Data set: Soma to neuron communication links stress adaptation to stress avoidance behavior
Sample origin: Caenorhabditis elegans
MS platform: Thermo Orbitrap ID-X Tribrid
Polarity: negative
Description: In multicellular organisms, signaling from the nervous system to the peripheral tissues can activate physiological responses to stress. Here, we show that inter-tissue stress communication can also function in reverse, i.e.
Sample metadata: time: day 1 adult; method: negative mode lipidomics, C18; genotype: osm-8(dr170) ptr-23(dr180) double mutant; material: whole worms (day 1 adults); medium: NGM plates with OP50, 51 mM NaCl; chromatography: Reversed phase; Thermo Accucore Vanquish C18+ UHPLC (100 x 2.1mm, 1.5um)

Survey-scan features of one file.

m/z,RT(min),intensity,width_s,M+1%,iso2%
265.1479,0.64,2.6e5,7,-,-
473.2828,0.64,2.6e5,8,30,-
341.0987,0.67,3.2e5,8,17,-
460.1359,0.67,2.9e5,7,24,-
282.0843,0.67,1.9e5,7,-,-
357.1067,0.67,1.6e5,9,-,-
293.0797,0.67,1.5e5,8,-,-
320.0986,0.67,8.4e4,6,-,-
367.1161,0.67,7.2e4,7,-,-
337.1058,0.67,6.9e4,7,-,-
365.1007,0.67,5.9e4,7,-,-
381.1914,0.67,5.7e4,21,-,-
1060.4864,0.67,5.7e4,9,-,-
311.0902,0.67,4.7e4,7,-,-
353.0134,0.69,3.5e5,7,-,-
275.0691,0.69,2.0e5,6,-,-
382.1286,0.69,1.7e5,7,-,-
278.9948,0.69,1.5e5,6,-,-
451.1705,0.69,1.5e5,6,-,-
397.1564,0.69,1.3e5,15,-,-
263.0690,0.69,1.1e5,6,-,-
297.1110,0.69,1.1e5,4,-,-
333.1110,0.69,1.1e5,10,-,-
277.0847,0.69,9.7e4,10,-,-
351.1214,0.69,9.0e4,8,-,-
280.9918,0.69,8.2e4,6,-,-
332.0588,0.69,8.1e4,6,-,-
365.1369,0.69,8.1e4,14,-,-
291.0641,0.69,7.2e4,6,-,-
295.0768,0.69,6.5e4,6,-,-
393.1684,0.69,6.5e4,7,-,-
253.0716,0.69,5.6e4,7,-,-
337.1422,0.69,5.5e4,7,-,-
395.1475,0.69,5.0e4,10,-,-
363.1214,0.69,4.9e4,7,-,-
309.0746,0.69,4.7e4,7,-,-
295.0952,0.69,4.6e4,7,-,-
335.0902,0.69,4.6e4,7,-,-
277.1080,0.72,1.5e5,11,-,-
261.1378,0.72,1.5e5,5,-,-
401.1297,0.72,1.1e5,10,-,-
409.1634,0.72,9.4e4,12,-,-
451.2101,0.72,7.7e4,11,-,-
251.0924,0.72,7.1e4,15,-,-
259.0740,0.72,7.1e4,6,-,-
300.1816,0.72,6.5e4,8,-,-
381.1317,0.72,5.9e4,10,-,-
309.1109,0.72,5.8e4,8,-,-
303.0849,0.74,3.8e5,8,16,-
296.0822,0.74,2.7e5,10,-,-
255.1349,0.74,2.4e5,6,-,-
356.1031,0.74,2.0e5,10,-,-
267.1238,0.74,1.3e5,19,-,-
311.1135,0.74,1.1e5,15,-,-
281.1031,0.74,9.6e4,9,-,-
265.1080,0.74,6.6e4,19,-,-
379.1530,0.74,5.8e4,10,-,-
301.1445,0.74,5.4e4,17,-,-
293.1030,0.74,4.8e4,12,-,-
337.1656,0.74,4.7e4,24,-,-
256.1553,0.77,2.0e5,9,-,-
324.1088,0.77,2.0e5,9,-,-
295.1184,0.77,1.3e5,13,-,-
307.0107,0.77,1.0e5,11,-,-
333.1488,0.77,9.6e4,11,-,-
334.1658,0.77,7.9e4,12,-,-
291.0774,0.77,6.3e4,12,-,-
302.1323,0.77,5.7e4,10,-,-
351.2033,0.79,4.0e5,8,-,-
297.1343,0.79,3.6e5,14,-,-
368.1347,0.79,3.0e5,6,-,-
414.2130,0.79,2.4e5,8,-,-
485.1926,0.79,2.4e5,6,-,-
346.1955,0.79,2.3e5,6,-,-
357.1552,0.79,2.3e5,9,-,-
282.1710,0.79,1.2e5,8,-,-
261.1341,0.79,1.2e5,9,-,-
314.2335,0.79,1.1e5,11,-,-
305.1241,0.79,5.3e4,17,-,-
443.1456,0.82,1.6e5,9,-,-
421.1401,0.82,1.1e5,15,-,-
270.1710,0.82,6.5e4,9,-,-
326.1721,0.82,6.4e4,6,-,-
316.2128,0.82,5.6e4,12,-,-
639.4451,0.82,5.6e4,11,-,-
271.1913,0.84,4.0e5,8,-,-
263.1287,0.84,3.9e5,15,16,-
433.1168,0.84,3.0e5,8,-,-
397.1402,0.84,2.9e5,8,30,-
256.1916,0.84,2.8e5,9,-,-
253.1444,0.84,2.7e5,30,18,-
331.2125,0.84,2.7e5,9,-,-
274.0389,0.84,2.5e5,6,-,-
283.1551,0.84,2.2e5,18,-,-
285.1343,0.84,2.1e5,48,-,-
255.1600,0.84,1.8e5,32,-,-
345.1916,0.84,1.8e5,21,-,-
302.9848,0.84,1.5e5,8,-,-
261.1130,0.84,1.4e5,21,-,-
257.1756,0.84,1.4e5,30,-,-
467.1823,0.84,1.3e5,9,-,-
543.1981,0.84,1.2e5,8,-,-
339.1446,0.84,1.1e5,18,-,-
295.1550,0.84,1.0e5,30,-,-
297.1706,0.84,1.0e5,41,-,-
342.0552,0.84,9.9e4,6,-,-
297.0832,0.84,9.9e4,9,-,-
275.1289,0.84,8.8e4,18,-,-
319.1550,0.84,8.6e4,14,-,-
539.1643,0.84,8.2e4,8,-,-
340.2125,0.84,8.0e4,12,-,-
268.1918,0.84,6.7e4,8,-,-
340.1876,0.84,6.5e4,6,-,-
346.1584,0.84,4.5e4,17,-,-
267.0873,0.84,4.4e4,16,-,-
281.1394,0.87,2.2e5,21,21,-
269.1393,0.87,2.0e5,33,-,-
288.1968,0.87,2.0e5,8,-,-
267.1600,0.87,1.6e5,15,-,-
251.1288,0.87,1.3e5,21,-,-
385.2592,0.87,1.3e5,29,-,-
413.2540,0.87,8.0e4,32,-,-
375.2387,0.87,7.5e4,17,-,-
266.1474,0.87,7.1e4,6,-,-
259.0874,0.87,6.3e4,6,-,-
367.1759,0.87,5.3e4,17,-,-
420.1661,0.89,1.8e5,8,25,-
265.1441,0.89,1.5e5,11,-,-
276.1968,0.89,1.1e5,8,-,-
251.0775,0.89,9.8e4,6,-,-
269.1757,0.92,2.2e5,30,-,-
826.5429,0.92,1.8e5,11,60,-
317.0004,0.92,9.8e4,12,-,-
295.1038,0.92,8.7e4,11,-,-
279.1600,0.92,6.2e4,24,-,-
485.1333,0.92,6.0e4,12,-,-
296.2675,0.92,4.9e4,8,-,-
311.0807,0.94,3.9e5,9,-,-
295.0670,0.94,3.6e5,18,-,-
347.0572,0.94,2.2e5,8,-,-
285.1707,0.94,1.7e5,32,-,-
457.1388,0.94,1.3e5,9,-,-
349.0542,0.94,1.2e5,8,-,-
371.1017,0.94,1.1e5,8,-,-
362.1719,0.94,1.0e5,11,-,-
425.0735,0.94,1.0e5,8,-,-
250.1563,0.94,9.3e4,9,-,-
359.1860,0.94,8.6e4,21,-,-
506.2520,0.94,8.1e4,9,-,-
359.2436,0.94,6.7e4,15,-,-
866.5373,0.94,6.5e4,6,-,-
471.1540,0.94,6.0e4,12,-,-
383.1707,0.94,4.8e4,18,-,-
301.0055,0.94,4.7e4,11,-,-
309.1706,0.97,4.0e5,17,-,-
358.9928,0.97,4.0e5,15,27,25
377.0034,0.97,3.3e5,11,26,17
323.1862,0.97,1.2e5,14,-,-
367.2123,0.97,1.0e5,27,-,-
347.1860,0.97,7.2e4,18,-,-
283.1662,0.97,6.4e4,8,-,-
439.9990,0.97,6.3e4,6,-,-
367.2486,0.97,4.7e4,14,-,-
335.1863,0.97,4.5e4,20,-,-
465.2344,0.99,2.6e5,17,25,-
273.1706,0.99,1.2e5,23,-,-
294.1790,1.02,3.3e5,12,-,-
297.0470,1.02,1.2e5,11,-,-
251.1651,1.02,1.2e5,26,-,-
313.0971,1.02,7.0e4,17,-,-
307.1549,1.02,6.4e4,26,-,-
317.1393,1.05,3.5e5,8,-,-
299.1863,1.05,1.9e5,30,-,-
363.2022,1.05,1.5e5,17,-,-
543.2231,1.05,1.0e5,8,-,-
353.2331,1.05,9.6e4,15,-,-
418.1981,1.05,7.8e4,8,-,-
441.2491,1.05,7.5e4,45,-,-
313.2020,1.07,1.6e5,30,-,-
317.1968,1.07,1.6e5,29,-,-
263.0648,1.07,1.6e5,8,-,-
327.1812,1.07,1.5e5,35,-,-
369.2279,1.07,1.5e5,15,-,-
373.0086,1.07,1.1e5,12,-,-
410.2215,1.07,8.7e4,8,-,-
437.2025,1.07,7.9e4,15,-,-
515.2495,1.07,7.8e4,21,-,-
555.2657,1.07,6.9e4,18,-,-
503.2132,1.07,6.1e4,11,-,-
307.1913,1.07,5.8e4,26,-,-
485.3116,1.07,5.3e4,15,-,-
422.2309,1.10,3.8e5,9,-,-
297.1065,1.10,3.1e5,9,-,-
437.2398,1.10,2.8e5,11,-,-
447.2231,1.10,2.6e5,18,-,-
347.2073,1.10,2.1e5,12,-,-
431.1920,1.10,1.8e5,17,-,-
508.2676,1.10,1.7e5,12,-,-
427.0552,1.10,1.7e5,18,-,-
385.2228,1.10,1.5e5,17,-,-
